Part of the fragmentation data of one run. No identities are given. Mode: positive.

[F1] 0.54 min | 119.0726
85.9458  83
90.0879  100
99.0408  49

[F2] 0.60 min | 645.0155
224.9739  90
369.0108  71
396.2276  78
442.0079  63
474.1991  57
481.6796  65
501.0637  77
518.9146  61
532.9232  67
645.0217  100

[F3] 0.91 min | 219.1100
80.1041  26
90.0555  25
103.0741  25
157.0364  27
178.9779  29
195.9473  27
196.9146  29
199.1188  32
217.1047  100
219.1111  47

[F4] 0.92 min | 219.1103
98.0629  11
112.1110  13
143.9929  8
167.0197  15
195.0186  11
202.0877  11
202.1143  11
207.0103  12
217.1055  100
219.1089  70

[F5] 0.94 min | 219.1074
90.0556  14
131.9772  18
142.0825  14
159.0089  14
190.9149  17
194.9666  18
201.9470  17
212.9594  18
216.9710  20
217.1040  100

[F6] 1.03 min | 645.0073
132.9861  100
274.9700  73
359.0180  89
423.0492  95
468.8778  65
528.1707  81
540.0212  78
557.0403  86
566.4064  78
622.0269  86

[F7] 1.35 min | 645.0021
321.1347  64
329.9598  85
356.8661  62
364.0177  100
494.8340  69
531.7598  77
555.4645  67
575.1772  92
619.0611  77
645.0116  87

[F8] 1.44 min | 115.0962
79.0526  51
90.9541  78
115.0941  100

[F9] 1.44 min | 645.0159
232.1223  65
278.7050  50
326.8770  50
331.2175  48
458.4729  56
466.2469  100
473.8669  54
492.4562  83
557.4615  67
602.0359  54

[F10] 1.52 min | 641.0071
204.9766  68
234.0608  55
247.0284  68
258.9055  68
336.8256  63
494.8712  63
535.7181  55
606.9238  63
620.9189  58
639.1734  100

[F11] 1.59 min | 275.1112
100.0796  6
118.0887  6
184.9508  12
198.0912  6
208.8888  11
210.9542  6
212.9444  7
229.0226  5
231.0683  12
275.1109  100

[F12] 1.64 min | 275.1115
117.9892  3
174.0506  3
212.9485  6
231.0835  10
232.9292  4
233.9812  3
234.8852  3
238.1149  3
238.9250  3
275.1096  100

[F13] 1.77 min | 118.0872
117.0717  6
118.0869  100

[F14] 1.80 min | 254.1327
80.0267  5
89.0612  32
103.0404  39
121.0880  11
133.0863  23
177.1122  12
207.1224  8
235.1168  7
239.1495  100
240.9891  5

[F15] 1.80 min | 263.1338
117.0714  3
143.0745  3
197.0168  3
206.1194  3
213.0066  4
217.1084  3
246.1063  3
254.0656  3
261.0641  2
261.1321  100

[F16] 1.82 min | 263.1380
129.8994  4
158.0600  3
209.0153  3
218.1103  3
218.9358  3
223.9816  3
235.0566  5
239.1519  3
261.1320  100
263.1382  36

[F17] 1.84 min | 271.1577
87.0431  8
89.0622  18
103.0404  36
131.0714  8
133.0869  24
147.0643  13
207.1241  38
235.1169  30
253.1300  100
254.1155  6

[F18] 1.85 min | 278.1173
172.0805  16
191.0561  21
219.0117  16
219.1174  21
228.0977  19
254.9215  16
257.9449  18
267.8817  18
275.1074  22
276.1168  100

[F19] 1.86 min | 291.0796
143.9764  8
163.0344  13
181.8807  9
189.0534  10
192.1044  8
231.0890  15
251.0769  8
285.8966  8
289.0922  100
291.0771  80

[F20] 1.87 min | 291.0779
186.0971  6
189.0448  5
221.0721  6
231.0951  7
232.0921  7
233.0708  7
274.0944  5
285.0150  5
289.0895  100
291.0790  67

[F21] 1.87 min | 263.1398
179.9659  2
225.0563  2
238.8862  2
261.0563  2
261.1317  100

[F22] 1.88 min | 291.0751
124.9930  8
163.0119  9
178.0491  6
185.0741  7
196.0428  6
221.0687  11
232.0800  6
270.2663  9
270.9728  8
289.0893  100

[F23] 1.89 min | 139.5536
97.0790  22
100.9963  18
104.0333  19
114.0208  22
115.9756  26
116.9668  40
117.0409  37
126.0455  100
135.0535  39

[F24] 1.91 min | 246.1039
93.9767  39
107.0722  56
124.0882  100
140.0367  51
157.0643  42
160.1152  34
172.9491  47
184.9912  42
188.9852  42
246.1046  81

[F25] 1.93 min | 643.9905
220.0349  68
276.1278  57
319.0493  75
478.7877  66
498.5243  95
501.8988  68
578.2060  59
592.9651  59
602.0200  100
615.7148  52

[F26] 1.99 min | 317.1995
83.0534  14
87.0447  100
175.0953  37
235.0127  10
244.9389  10
263.1495  73
281.1584  19
292.9552  11
315.1192  10
315.1873  11

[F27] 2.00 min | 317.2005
87.0455  100
89.0616  19
114.0656  7
131.0692  13
175.0968  49
217.1111  7
245.1387  9
263.1508  53
303.1440  11
315.1977  8

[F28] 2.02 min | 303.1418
175.1187  10
176.9393  8
183.0799  7
200.0341  12
223.0959  11
230.0323  7
238.8820  8
255.2145  7
298.0403  8
303.1419  100

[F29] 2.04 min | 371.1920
129.0826  6
187.9939  8
251.0788  7
253.1286  7
268.1052  7
301.9536  8
357.0715  8
369.2093  7
369.3406  13
371.1893  100

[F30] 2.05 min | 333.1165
216.1145  9
240.0927  7
253.1291  7
266.0617  7
288.9535  7
304.9442  7
311.0871  8
325.1100  7
331.2174  10
333.1199  100

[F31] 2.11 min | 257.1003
89.0610  12
116.0626  4
159.1139  4
166.0907  6
169.0474  5
181.8342  10
193.9594  4
196.1022  4
198.9330  5
257.1013  100

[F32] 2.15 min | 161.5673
97.9804  10
98.9895  10
113.0344  12
119.0030  36
126.0431  47
135.0469  14
139.0337  13
139.0543  100
148.0561  27
149.0659  14

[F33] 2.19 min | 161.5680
119.9822  17
126.0437  73
135.0514  14
138.0455  15
138.0823  22
139.0523  100
139.9803  12
145.0150  13
148.0563  65
149.0576  13

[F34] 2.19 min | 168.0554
84.9613  8
114.9725  3
126.0450  13
139.0536  10
143.9940  3
146.0195  3
146.0470  3
148.0566  9
155.0480  8
168.0552  100

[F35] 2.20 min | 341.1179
89.0623  7
136.0761  8
172.0521  8
193.0429  11
224.0962  10
241.1467  9
256.1182  7
273.1413  8
303.1346  12
341.1199  100

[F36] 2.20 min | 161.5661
81.0706  31
100.9933  27
126.0446  52
137.0119  91
139.0516  68
139.9865  35
145.0183  21
146.0320  37
148.0597  100
150.0876  48

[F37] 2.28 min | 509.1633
198.0784  7
225.0058  8
235.1005  7
346.7857  10
391.7102  11
429.0806  8
457.4840  7
460.9499  8
507.3581  8
509.1642  100

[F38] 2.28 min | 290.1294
85.0706  25
118.0849  27
125.9863  17
192.9489  20
213.0860  35
228.1152  23
229.0516  29
270.9117  20
271.1276  21
290.1291  100

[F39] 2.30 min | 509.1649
89.0590  9
97.0705  11
221.0270  8
239.0241  13
265.1006  9
349.0725  9
384.0530  10
389.4719  9
454.2831  9
509.1652  100

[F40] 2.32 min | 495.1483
161.0991  5
241.0962  5
244.9448  6
375.1930  6
401.0011  8
409.9450  4
431.0122  5
452.1362  5
475.0277  5
495.1498  100

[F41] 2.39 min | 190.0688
126.0478  6
135.0506  3
139.0551  8
146.0595  8
148.0434  3
152.0537  3
155.1048  3
161.0671  33
163.0335  4
190.0678  100

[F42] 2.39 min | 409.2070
277.0981  9
290.0442  7
321.1272  10
339.2168  7
365.1489  35
391.1979  37
392.2081  9
407.1526  8
407.1868  26
409.2101  100

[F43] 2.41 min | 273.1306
84.0843  7
148.0838  9
155.9785  6
202.0568  11
230.9821  6
236.1561  4
273.1305  100

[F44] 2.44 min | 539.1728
87.0461  67
161.1156  54
169.0322  70
169.1039  54
171.0783  74
275.0904  60
275.9432  77
375.1470  58
419.2238  100
523.2597  77

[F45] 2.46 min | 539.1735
127.0775  7
171.0352  11
177.1108  8
200.9920  10
265.1776  8
275.0238  9
437.2416  7
505.4599  9
523.2494  12
539.1735  100

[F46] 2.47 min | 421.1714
115.0377  10
210.1203  12
253.9911  10
257.0487  8
260.9568  8
263.0451  7
269.1301  7
301.0035  8
313.1981  7
421.1667  100

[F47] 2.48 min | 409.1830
363.1684  4
407.1890  100
409.1848  89

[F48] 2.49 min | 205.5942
113.0406  6
126.0459  10
139.0534  27
145.0187  26
146.8201  6
161.0665  100
163.0282  23
181.0395  18
183.0788  78
189.0453  10

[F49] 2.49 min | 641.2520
89.0610  22
133.0872  22
156.0131  11
177.1135  10
221.1395  2
271.0310  13
371.2283  100
372.2309  16
373.2328  4

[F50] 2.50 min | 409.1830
349.1843  10
350.1877  3
407.1903  100
409.1847  29

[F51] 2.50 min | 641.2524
89.0610  18
133.0871  31
134.0915  3
156.0109  8
177.1134  15
271.0329  11
283.1726  3
371.2276  100
372.2322  17
373.2364  4

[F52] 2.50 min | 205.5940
139.0532  37
145.0181  12
161.0669  67
163.0315  19
164.0325  8
177.0468  7
181.0408  9
183.0786  100
184.0827  7
189.0460  14

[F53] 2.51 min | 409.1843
349.1846  11
407.1888  100
409.1876  8

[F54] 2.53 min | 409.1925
349.1839  12
407.1888  100
409.1912  6

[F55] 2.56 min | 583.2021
109.0098  8
169.0290  7
283.1026  7
418.0549  7
463.2507  12
481.2608  13
537.8128  8
544.0187  8
567.2826  22
583.1967  100

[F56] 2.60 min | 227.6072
126.0467  8
139.0532  22
145.0195  26
161.0651  34
163.0300  26
181.0392  11
183.0796  42
189.0445  13
205.0928  100
207.0554  55

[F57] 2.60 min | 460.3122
89.0612  10
133.0846  19
144.0928  5
177.1123  12
371.2468  6
398.8158  6
415.2560  46
416.2631  7
439.2144  12
460.3136  100

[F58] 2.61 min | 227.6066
139.0544  21
145.0181  16
161.0660  60
163.0289  34
174.0737  22
183.0779  79
189.0432  31
205.0918  100
206.0945  12
207.0557  34

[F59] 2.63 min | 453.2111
393.2098  12
451.2157  100
453.2135  16

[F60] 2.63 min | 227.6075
89.0593  9
145.0211  20
161.0670  84
163.0283  52
181.0398  9
183.0789  66
184.0816  11
189.0430  37
205.0918  100
207.0560  68

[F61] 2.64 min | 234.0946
126.0470  11
145.0186  8
152.0597  14
160.0476  13
161.0665  46
163.0302  15
181.0511  7
205.0920  45
231.0337  8
234.0952  100

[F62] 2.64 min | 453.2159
393.2106  13
394.2121  3
451.2151  100
453.2151  9

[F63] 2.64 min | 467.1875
207.0524  5
216.9843  3
251.0794  6
291.1218  3
299.1375  3
365.1488  5
407.1910  10
408.1877  4
465.1931  100
467.1869  52

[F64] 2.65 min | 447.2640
89.0608  19
103.0403  28
133.0866  25
177.1124  14
191.0932  7
235.1173  8
383.2299  7
429.2321  100
430.2360  20
447.2636  11

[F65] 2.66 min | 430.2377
89.0609  44
103.0397  14
133.0870  58
175.0966  4
177.1128  23
221.1394  5
309.1929  4
327.2007  3
415.2547  100
416.2552  10

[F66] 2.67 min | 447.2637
87.0453  10
89.0614  21
103.0404  26
133.0861  23
177.1125  15
221.1387  8
393.2120  10
429.2341  100
430.2361  21
447.2636  12

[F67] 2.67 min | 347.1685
151.1504  4
165.0741  5
168.1369  4
185.1148  5
213.1244  5
287.1102  5
307.1270  6
345.1541  23
345.2399  9
347.1686  100

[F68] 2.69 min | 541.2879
147.0848  15
207.0548  21
251.0803  14
277.0931  21
497.2242  100
501.1310  17
507.5087  20
523.2755  48
524.2828  30
539.2661  89

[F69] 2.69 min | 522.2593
89.0598  28
133.0911  19
159.0614  20
189.0158  23
243.0852  20
277.0652  21
481.4971  19
503.2964  21
520.2318  33
522.2618  100

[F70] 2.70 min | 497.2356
319.1378  2
393.2120  2
451.2155  2
495.2428  76
497.2365  100

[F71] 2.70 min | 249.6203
139.0540  18
161.0658  31
163.0274  18
181.0383  16
183.0792  19
189.0451  26
205.0919  35
207.0544  31
227.1052  100
233.0699  30

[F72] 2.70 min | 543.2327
189.0487  8
207.0568  9
233.0714  10
251.0816  18
277.0926  9
497.2255  100
498.2328  21
499.2345  8
523.2714  8
541.2833  26

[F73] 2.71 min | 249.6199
145.0189  19
161.0658  45
163.0286  30
181.0405  13
183.0794  17
189.0435  21
205.0905  55
207.0545  36
227.1052  100
233.0716  42

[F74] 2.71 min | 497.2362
437.2341  5
495.2417  100
497.2380  54

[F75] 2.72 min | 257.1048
147.0382  56
148.0586  9
160.0463  12
179.0037  10
181.0053  9
183.0765  8
205.0231  12
222.1850  14
240.1973  100
257.1034  37

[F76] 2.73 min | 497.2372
437.2380  12
495.2414  100
497.2389  17

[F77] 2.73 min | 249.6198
145.0181  16
161.0673  55
163.0292  37
181.0416  17
183.0801  30
189.0460  46
205.0912  41
207.0565  48
227.1062  100
233.0721  43

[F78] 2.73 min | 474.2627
87.0452  3
89.0608  38
103.0402  4
133.0869  45
177.1126  20
221.1396  6
265.1645  3
415.2565  3
459.2808  100
460.2847  16

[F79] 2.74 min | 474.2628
87.0450  3
89.0608  40
103.0399  8
133.0869  45
177.1127  18
221.1376  7
371.2278  3
415.2566  3
459.2807  100
460.2834  11

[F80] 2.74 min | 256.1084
159.0540  17
161.0643  36
177.0538  13
181.0659  26
183.0797  24
205.0938  18
218.1025  16
227.1068  26
234.0923  13
256.1076  100

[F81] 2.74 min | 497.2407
437.2374  10
438.2384  2
495.2412  100
497.2428  7

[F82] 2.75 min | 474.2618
89.0608  52
103.0399  15
133.0865  52
177.1135  21
221.1397  10
265.1672  3
415.2563  4
459.2814  100
460.2829  16
474.2655  3

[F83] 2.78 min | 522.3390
89.0608  46
133.0870  47
177.1128  21
221.1388  7
265.1651  4
503.3068  100
504.3097  22
505.3115  6
520.3334  93
522.3392  5

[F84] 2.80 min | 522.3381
89.0608  53
133.0867  49
177.1128  23
221.1384  8
265.1650  4
503.3070  100
504.3097  23
505.3119  5
520.3331  93
522.3387  5

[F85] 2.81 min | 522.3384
89.0609  46
133.0868  48
177.1128  21
221.1382  6
265.1656  4
503.3068  100
504.3096  23
505.3116  6
520.3332  92
522.3392  5

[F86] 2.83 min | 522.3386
87.0451  3
89.0609  43
133.0870  43
177.1130  21
221.1389  6
503.3068  100
504.3109  21
505.3132  5
520.3334  97
522.3373  5

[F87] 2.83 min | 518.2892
87.0450  4
89.0608  44
103.0397  7
133.0869  43
134.0895  4
177.1128  19
221.1395  7
265.1654  4
503.3066  100
504.3105  13

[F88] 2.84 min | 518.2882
87.0451  7
89.0609  47
103.0398  9
133.0871  45
147.0660  4
177.1130  23
221.1379  8
265.1660  4
503.3074  100
504.3112  15

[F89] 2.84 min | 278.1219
155.0519  12
161.0463  12
161.0628  19
181.0639  10
189.0446  17
196.0830  14
225.0950  17
240.8861  11
247.1045  10
278.1230  100

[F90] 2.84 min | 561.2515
103.0420  9
133.0872  8
145.0185  5
180.1058  5
371.1840  5
493.2672  6
503.3088  8
511.7132  5
515.5714  5
561.2476  100

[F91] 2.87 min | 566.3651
89.0608  25
133.0869  28
177.1128  14
221.1386  4
309.1909  2
547.3328  65
548.3359  16
549.3381  4
564.3594  100
566.3644  6

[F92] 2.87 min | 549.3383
87.0453  8
89.0608  85
133.0870  98
134.0908  8
177.1129  50
221.1390  16
265.1656  8
309.1922  8
547.3333  100
549.3400  7

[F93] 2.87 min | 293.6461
161.0656  23
163.0283  20
189.0445  29
196.0866  21
207.0546  37
233.0695  32
249.1182  27
251.0818  45
271.1307  100
277.0966  37

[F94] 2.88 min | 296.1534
87.0464  13
111.0433  13
129.0524  17
142.0396  16
145.0181  12
251.1150  17
272.1340  24
281.0875  13
294.1477  68
296.1539  100

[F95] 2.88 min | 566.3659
89.0610  27
133.0871  29
177.1131  14
221.1394  5
265.1656  3
547.3334  66
548.3362  17
549.3365  4
564.3596  100
566.3655  6

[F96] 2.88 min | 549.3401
87.0453  7
89.0609  73
133.0869  86
134.0909  6
177.1132  53
221.1387  18
265.1657  10
309.1920  7
547.3334  100
549.3376  7

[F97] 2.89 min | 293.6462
145.0197  23
161.0647  20
163.0303  24
189.0441  24
207.0545  51
218.1006  20
233.0711  37
251.0812  69
271.1315  100
277.0978  31

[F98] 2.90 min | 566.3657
87.0453  4
89.0610  36
133.0868  38
177.1130  15
221.1387  5
547.3328  65
548.3363  16
549.3384  6
564.3593  100
566.3638  7

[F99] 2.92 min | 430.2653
87.0454  100
89.0605  10
117.0714  8
133.0851  12
177.1134  10
219.1248  10
413.1485  8
413.2405  92
414.2399  12
430.2672  56

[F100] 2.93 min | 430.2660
87.0459  89
89.0616  30
103.0417  18
133.0846  24
219.1230  38
413.2386  100
414.2348  12
415.2414  13
428.2465  31
430.2644  65

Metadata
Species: Homo sapiens
Instrument: maXis impact HD
Preparation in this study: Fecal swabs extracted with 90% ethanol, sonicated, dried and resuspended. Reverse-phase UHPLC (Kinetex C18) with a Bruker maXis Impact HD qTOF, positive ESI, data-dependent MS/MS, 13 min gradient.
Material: stool (fecal swab)
Extract: 90% ethanol-water
Method: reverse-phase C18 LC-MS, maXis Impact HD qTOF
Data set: American Gut Phase 1 - Metabolomics
Tags: human, stool, fecal, metabolome
Repository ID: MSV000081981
